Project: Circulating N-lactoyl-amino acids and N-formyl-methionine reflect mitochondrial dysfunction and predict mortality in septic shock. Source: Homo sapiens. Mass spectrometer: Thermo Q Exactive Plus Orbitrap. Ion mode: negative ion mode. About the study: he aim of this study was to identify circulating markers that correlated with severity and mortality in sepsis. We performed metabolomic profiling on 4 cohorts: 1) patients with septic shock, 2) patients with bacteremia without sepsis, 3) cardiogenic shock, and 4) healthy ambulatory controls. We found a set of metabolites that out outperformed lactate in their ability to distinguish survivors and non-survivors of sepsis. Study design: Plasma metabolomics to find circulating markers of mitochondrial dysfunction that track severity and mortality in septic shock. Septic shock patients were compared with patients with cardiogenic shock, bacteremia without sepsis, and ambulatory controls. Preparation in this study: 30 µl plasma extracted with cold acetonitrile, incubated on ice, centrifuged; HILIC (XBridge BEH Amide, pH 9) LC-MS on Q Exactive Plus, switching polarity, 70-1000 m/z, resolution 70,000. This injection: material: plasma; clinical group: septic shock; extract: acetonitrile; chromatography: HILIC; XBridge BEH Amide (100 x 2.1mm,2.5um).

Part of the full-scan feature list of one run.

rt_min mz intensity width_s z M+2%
6.57 478.790 1.7e5 5 - -
6.57 142.051 1.6e5 5 - -
6.57 484.808 1.2e5 6 - -
6.57 116.983 1.0e5 7 - -
6.57 544.736 1.0e5 5 - -
6.57 232.883 9.6e4 5 - -
6.57 331.839 9.4e4 5 - -
6.57 134.916 8.2e4 7 - -
6.57 186.040 7.3e4 7 - -
6.57 433.002 7.2e4 7 - -
6.57 338.854 6.3e4 5 - -
6.57 207.015 5.9e4 7 - -
6.57 632.205 5.9e4 5 - -
6.57 240.887 4.6e4 5 - -
6.57 254.866 4.6e4 5 - -
6.57 224.906 4.4e4 7 - -
6.57 418.779 4.1e4 5 - -
6.57 686.667 4.0e4 5 - -
6.57 344.872 3.3e4 5 - -
6.59 85.030 4.8e5 11 - -
6.59 282.948 3.5e5 10 - -
6.59 166.015 3.4e5 7 - -
6.59 190.036 3.4e5 6 - -
6.59 240.007 1.7e5 6 - -
6.59 424.880 8.8e4 7 - -
6.59 382.869 8.6e4 7 - -
6.59 306.910 8.0e4 7 - -
6.59 566.811 8.0e4 5 - -
6.59 288.950 7.6e4 6 - -
6.59 210.973 7.1e4 7 - -
6.59 276.847 7.1e4 6 - -
6.59 143.916 6.6e4 12 - -
6.59 454.984 5.7e4 7 - -
6.59 227.104 5.4e4 17 - -
6.59 298.922 4.9e4 6 - -
6.59 236.078 4.7e4 7 - -
6.59 464.872 3.9e4 7 - -
6.59 358.851 3.9e4 6 - -
6.59 196.903 3.8e4 9 - -
6.59 448.841 3.8e4 7 - -
6.59 506.883 3.6e4 6 - -
6.59 476.966 3.1e4 7 - -
6.61 194.906 7.2e5 5 - -
6.61 322.941 1.6e5 7 - -
6.61 165.041 1.5e5 5 - -
6.61 167.021 1.3e5 6 - -
6.61 345.016 1.1e5 5 - -
6.61 117.929 9.4e4 5 - -
6.61 308.099 7.3e4 5 - -
6.61 134.047 5.9e4 21 - -
6.61 118.918 5.3e4 15 - -
6.61 192.911 4.0e4 12 - -
6.61 338.915 3.7e4 7 - -
6.63 195.051 3.2e5 6 - -
6.63 104.036 2.1e5 5 - -
6.63 131.046 1.6e5 5 - -
6.63 248.973 1.0e5 22 - -
6.63 114.980 4.7e4 17 - -
6.65 175.025 1.3e5 5 - -
6.65 157.123 9.3e4 24 - -
6.65 110.025 5.0e4 22 - -
6.69 86.024 3.2e5 6 - -
6.69 328.839 2.2e5 8 - -
6.69 291.926 1.5e5 8 - -
6.69 203.068 1.3e5 9 - -
6.69 201.088 1.1e5 10 - -
6.71 913.212 6.5e5 6 1 -
6.71 203.104 6.1e5 6 - -
6.71 145.540 5.1e5 6 - -
6.71 292.101 5.0e5 6 - -
6.71 174.041 4.3e5 6 - -
6.71 114.056 3.6e5 7 - -
6.71 255.233 2.4e5 209 - -
6.71 116.035 2.1e5 6 - -
6.71 74.025 2.1e5 34 - -
6.71 102.020 1.8e5 7 - -
6.71 348.999 1.7e5 16 - -
6.71 229.084 1.4e5 8 - -
6.71 189.088 1.2e5 10 - -
6.71 175.072 9.7e4 9 - -
6.73 681.050 6.3e5 7 - -
6.73 697.016 5.7e5 3 - -
6.73 505.040 5.7e5 6 2 -
6.73 369.061 5.5e5 8 - -
6.73 157.098 5.5e5 7 - -
6.73 496.046 5.1e5 5 - -
6.73 82.259 5.0e5 6 - -
6.73 663.061 4.5e5 5 - -
6.73 168.006 4.3e5 6 - -
6.73 73.232 4.2e5 3 - -
6.73 337.021 3.9e5 5 - -
6.73 77.298 3.9e5 7 - -
6.73 824.087 3.6e5 3 - -
6.73 284.033 3.6e5 7 - -
6.73 169.977 3.4e5 6 - -
6.73 244.001 3.3e5 7 - -
6.73 347.004 3.2e5 23 - -
6.73 311.020 3.1e5 7 - -
6.73 332.027 2.9e5 5 - -
6.73 625.114 2.3e5 6 - -
6.73 973.139 2.2e5 9 - -
6.73 426.998 2.0e5 9 - -
6.73 73.023 1.9e5 7 - -
6.73 173.057 1.8e5 7 - -
6.73 305.100 1.7e5 9 - -
6.73 171.078 1.5e5 8 - -
6.73 183.992 1.4e5 7 - -
6.73 101.048 1.3e5 8 - -
6.73 116.072 1.2e5 69 - -
6.75 328.828 2.6e5 7 - -
6.75 215.010 1.7e5 51 - -
6.75 100.041 1.1e5 8 - -
6.77 366.986 3.7e5 9 - -
6.78 73.030 6.0e5 18 - -
6.78 160.025 1.4e5 21 - -
6.78 348.105 1.2e5 5 - -
6.80 397.079 4.2e5 13 - -
6.80 391.009 2.7e5 6 - -
6.80 165.041 1.8e5 40 - -
6.80 403.100 1.7e5 6 - -
6.80 703.032 1.4e5 7 1 -
6.80 396.084 1.3e5 6 - -
6.80 283.265 8.6e4 49 - -
6.80 636.085 7.4e4 5 - -
6.80 102.064 6.4e4 290 - -
6.82 307.079 6.7e5 7 1 -
6.82 83.025 6.5e5 19 - -
6.82 205.035 6.2e5 12 1 -
6.82 143.035 8.8e4 136 - -
6.82 219.015 8.7e4 5 - -
6.82 291.120 7.9e4 6 - -
6.82 516.031 6.9e4 7 - -
6.82 191.007 5.4e4 7 - -
6.82 142.051 4.6e4 522 - -
6.82 149.046 3.7e4 59 - -
6.82 138.037 3.3e4 17 - -
6.84 665.086 2.1e5 11 - -
6.84 209.030 1.9e5 12 - -
6.84 305.063 1.6e5 6 - -
6.84 191.108 1.5e5 7 - -
6.84 272.072 1.4e5 8 - -
6.84 627.139 9.4e4 8 - -
6.84 687.068 8.3e4 11 1 -
6.84 725.015 8.1e4 8 - -
6.84 519.040 5.6e4 6 - -
6.84 223.082 5.2e4 12 - -
6.84 199.171 5.2e4 229 - -
6.84 207.015 4.3e4 6 - -
6.84 240.007 4.2e4 10 - -
6.84 538.015 4.2e4 7 - -
6.84 238.094 4.2e4 143 - -
6.84 649.121 4.0e4 11 - -
6.84 352.997 3.4e4 12 - -
6.86 335.048 4.9e5 22 1 4
6.86 433.015 3.6e5 13 1 -
6.86 91.030 2.1e5 30 - -
6.86 157.123 1.0e5 332 - -
6.86 143.108 9.8e4 300 - -
6.86 126.017 8.8e4 292 - -
6.86 448.990 8.1e4 21 - -
6.86 250.987 5.4e4 6 - -
6.86 98.949 4.4e4 36 - -
6.86 125.025 4.4e4 34 - -
6.86 135.045 4.3e4 372 - -
6.86 473.008 4.1e4 17 - -
6.86 175.025 3.6e4 10 - -
6.86 219.051 3.6e4 36 - -
6.86 231.062 3.6e4 7 - -
6.86 97.030 3.5e4 124 - -
6.86 368.986 3.3e4 19 - -
6.86 132.947 3.2e4 15 - -
6.88 449.153 4.7e5 6 1 -
6.88 357.030 2.8e5 34 - -
6.88 401.070 2.7e5 8 - -
6.88 294.994 2.2e5 8 - -
6.88 166.015 1.7e5 13 - -
6.88 122.025 1.7e5 219 - -
6.88 515.018 9.8e4 15 - -
6.88 291.244 8.6e4 4 - -
6.88 407.090 8.5e4 7 - -
6.88 90.019 8.5e4 482 - -
6.88 261.073 8.0e4 10 - -
6.88 224.073 7.1e4 6 - -
6.88 709.050 6.8e4 8 - -
6.88 293.998 6.8e4 7 - -
6.88 373.003 6.5e4 41 - -
6.88 731.031 6.0e4 11 - -
6.88 140.962 5.0e4 10 - -
6.88 154.999 4.8e4 12 - -
6.88 102.056 3.9e4 161 - -
6.88 84.009 3.6e4 8 - -
6.88 158.994 3.2e4 6 - -
6.90 342.000 5.7e5 15 - -
6.90 115.004 1.3e5 26 - -
6.90 143.916 1.0e5 63 - -
6.90 439.033 9.9e4 37 - -
6.90 74.025 9.4e4 276 - -
6.90 127.001 9.0e4 70 - -
6.90 118.942 5.8e4 54 - -
6.90 455.007 5.5e4 69 - -
6.90 80.012 4.4e4 50 - -
6.90 236.024 3.2e4 8 - -
6.90 343.785 3.1e4 9 - -
6.90 239.078 3.0e4 65 - -
6.92 335.158 2.6e5 6 1 -
6.92 137.036 9.5e4 27 - -
6.92 341.178 8.1e4 6 - -
6.92 152.047 4.1e4 42 - -
6.92 130.051 4.1e4 518 - -
6.92 300.005 3.2e4 10 - -
6.94 147.030 2.8e5 38 - -
6.94 100.986 2.6e5 270 - -
6.94 344.017 6.5e4 11 - -
6.94 134.018 6.5e4 18 - -
6.94 105.047 4.3e4 447 - -
6.94 417.163 4.1e4 10 - -
6.94 335.036 3.6e4 25 - -
6.94 247.057 3.1e4 6 - -
6.96 293.136 4.3e5 10 1 -
6.96 296.038 2.7e5 14 1 10
6.96 299.156 1.5e5 11 - -
6.96 173.093 6.7e4 10 - -
6.96 141.023 5.9e4 18 - -
6.96 145.014 5.6e4 24 - -
6.96 503.162 4.3e4 9 - -
6.96 177.041 4.1e4 69 - -
6.98 154.062 4.1e5 6 - -
6.98 146.046 1.5e5 37 - -
6.98 521.036 4.7e4 41 - -
6.98 375.139 3.4e4 11 - -
7.01 91.030 1.8e5 32 - -
7.01 163.025 1.2e5 122 - -
7.01 82.954 4.9e4 118 - -
7.01 253.033 3.9e4 14 - -
7.03 191.056 6.5e4 99 - -
7.05 307.152 7.2e5 13 1 -
7.05 313.172 2.1e5 13 - -
7.05 187.109 9.4e4 9 - -
7.05 389.154 6.3e4 9 - -
7.07 120.013 4.1e5 13 1 4
7.07 119.976 1.5e5 14 - -
7.07 151.985 8.6e4 12 - -
7.07 185.076 5.9e4 98 - -
7.07 240.016 4.9e4 10 - -
7.07 242.052 3.6e4 100 - -
7.07 135.971 2.9e4 53 - -
7.09 195.051 2.7e5 134 1 -
7.09 122.976 1.2e5 16 - -
7.09 300.991 7.7e4 21 - -
7.09 343.003 6.5e4 33 - -
7.09 74.007 4.2e4 12 - -
7.09 276.973 3.1e4 18 - -
7.09 79.958 2.9e4 12 - -
7.11 260.999 2.9e5 22 1 9
7.11 103.004 8.1e4 118 - -
7.11 320.062 7.2e4 6 - -
7.11 302.052 3.1e4 5 - -
7.13 154.062 5.2e5 14 - -
7.13 217.030 5.5e4 61 - -
7.13 221.053 4.9e4 60 - -
7.16 200.945 5.5e4 68 - -
7.20 722.709 1.3e5 10 2 -
7.20 202.120 5.7e4 13 - -
7.20 700.713 3.0e4 12 2 -
7.24 215.033 1.8e5 63 - -
7.24 116.973 9.5e4 65 - -
7.24 118.970 3.0e4 64 - -
7.26 141.012 4.3e4 59 - -
7.31 114.980 5.1e4 80 - -
7.37 302.948 5.7e4 58 - -
7.37 141.013 4.2e4 41 - -
7.37 302.147 3.4e4 7 - -
7.37 116.960 3.3e4 74 - -
7.37 426.962 3.1e4 54 - -
7.40 263.013 1.6e5 68 - -
7.40 270.943 4.7e4 56 - -
7.40 450.980 3.0e4 55 - -
7.42 142.996 7.4e4 78 - -
7.42 352.946 4.0e4 55 - -
7.46 274.141 4.2e4 13 - -
7.48 167.021 1.1e5 112 - -
7.51 665.215 3.3e4 8 - -
7.57 181.010 6.0e5 73 - -
7.57 345.016 1.0e5 63 - -
7.57 196.984 4.0e4 69 - -
7.59 246.982 3.0e5 66 1 -
7.59 201.136 2.3e5 12 1 -
7.59 220.945 8.6e4 64 - -
7.59 492.991 3.5e4 47 - -
7.64 368.977 6.1e4 54 - -
7.64 387.027 4.6e4 62 - -
7.68 182.032 3.3e5 121 - -
7.68 204.971 1.7e5 69 - -
7.68 223.020 1.7e5 74 - -
7.68 328.985 1.4e5 66 1 -
7.68 410.988 7.1e4 56 - -
7.68 164.978 3.3e4 70 - -
7.68 278.987 3.1e4 68 - -
7.70 262.955 1.0e5 66 - -
7.70 344.959 6.0e4 62 - -
7.70 183.016 5.8e4 112 - -
7.70 182.989 5.6e4 70 - -
7.70 144.976 4.2e4 75 - -
7.70 360.990 3.1e4 59 - -
7.73 305.024 1.2e5 64 - -
7.73 364.961 1.0e5 46 - -
7.73 384.951 3.0e4 62 - -
7.75 286.974 1.1e5 65 - -
7.75 446.965 4.5e4 43 - -
7.77 143.992 3.7e4 54 - -
7.79 186.125 4.0e4 12 - -
7.81 427.019 3.4e4 53 - -
7.84 200.987 4.9e4 46 - -
7.84 313.931 4.5e4 43 - -
7.86 282.958 2.0e5 47 - -
7.90 260.976 1.7e5 47 - -
7.90 380.935 4.4e4 43 - -
7.90 139.026 4.3e4 107 - -
7.90 204.913 3.0e4 64 - -
7.92 298.932 7.5e4 43 - -
7.92 200.955 4.9e4 45 - -
7.92 286.912 3.0e4 33 - -
8.01 213.086 9.7e4 47 - -
8.01 187.120 4.1e4 13 - -
8.01 235.079 2.9e4 21 - -
8.03 419.114 8.2e4 11 - -
8.03 359.093 6.9e4 14 - -
8.03 397.049 3.3e4 9 - -
8.03 441.096 3.2e4 10 - -
8.05 337.111 2.1e5 17 1 -
8.05 375.067 1.0e5 16 - -
8.05 311.146 8.2e4 16 - -
8.05 104.036 7.7e4 98 - -
8.05 173.097 7.1e4 13 - -
8.05 173.098 6.9e4 9 - -
8.05 299.074 3.7e4 18 - -
8.05 317.166 3.3e4 16 - -
8.05 216.060 3.2e4 18 - -
8.05 391.041 3.1e4 22 - -
8.05 168.078 3.0e4 26 - -
8.05 413.023 3.0e4 20 - -
8.07 369.198 6.5e5 11 1 -
8.07 277.090 2.2e5 16 1 -
8.07 271.082 2.0e5 16 - -
8.07 305.048 2.0e5 23 - -
8.07 451.202 1.5e5 11 1 -
8.07 156.078 1.4e5 15 - -
8.07 258.082 1.1e5 13 - -
8.07 327.177 1.1e5 11 - -
8.07 178.060 7.6e4 15 - -
8.07 171.075 6.0e4 25 - -
8.07 533.204 4.9e4 10 - -
8.07 445.193 4.3e4 12 - -
8.07 193.036 4.2e4 100 - -
8.07 131.079 4.2e4 15 - -
8.07 216.136 3.6e4 12 - -
8.07 317.083 3.0e4 16 - -
8.09 195.086 4.0e5 15 1 11
8.09 347.216 2.7e5 11 1 -
8.09 174.102 1.5e5 13 - -
8.09 521.328 1.4e5 9 1 -
8.09 467.175 7.6e4 11 - -
8.09 565.292 5.8e4 10 - -
8.09 145.090 5.4e4 10 - -
8.09 385.173 5.4e4 11 - -
8.09 391.180 3.6e4 13 - -
8.09 197.994 3.6e4 40 - -
8.09 398.124 3.2e4 30 - -
8.09 543.310 3.2e4 7 - -
8.09 268.131 3.1e4 22 - -
8.11 293.064 3.0e5 17 1 -
8.11 189.125 2.0e5 10 - -
8.11 489.157 5.7e4 12 - -
8.11 132.080 4.5e4 18 - -
8.11 487.178 4.2e4 16 - -
8.11 383.193 3.6e4 9 - -
8.11 353.085 3.5e4 16 - -
8.11 221.031 3.1e4 34 - -
8.11 309.038 3.0e4 15 - -
8.13 155.046 8.5e4 115 - -
8.13 231.063 7.2e4 16 - -
8.13 127.051 3.9e4 86 - -
8.13 209.081 3.7e4 15 - -
8.13 236.100 3.2e4 12 - -
8.15 341.192 3.2e5 12 1 -
8.15 203.068 3.9e4 92 - -
8.15 173.179 3.4e4 11 - -
8.15 131.132 3.0e4 16 - -
8.17 154.062 6.6e5 26 1 -
8.17 293.176 1.7e5 120 1 -
8.17 131.035 1.2e5 144 - -
8.17 331.182 1.1e5 13 - -
8.17 107.046 1.0e5 94 - -
8.17 131.046 9.7e4 30 - -
8.17 423.195 8.3e4 13 - -
8.17 331.100 6.5e4 13 - -
8.17 229.081 5.6e4 19 - -
8.17 309.105 5.5e4 20 - -
8.17 361.111 5.5e4 15 - -
8.17 461.152 4.4e4 11 - -
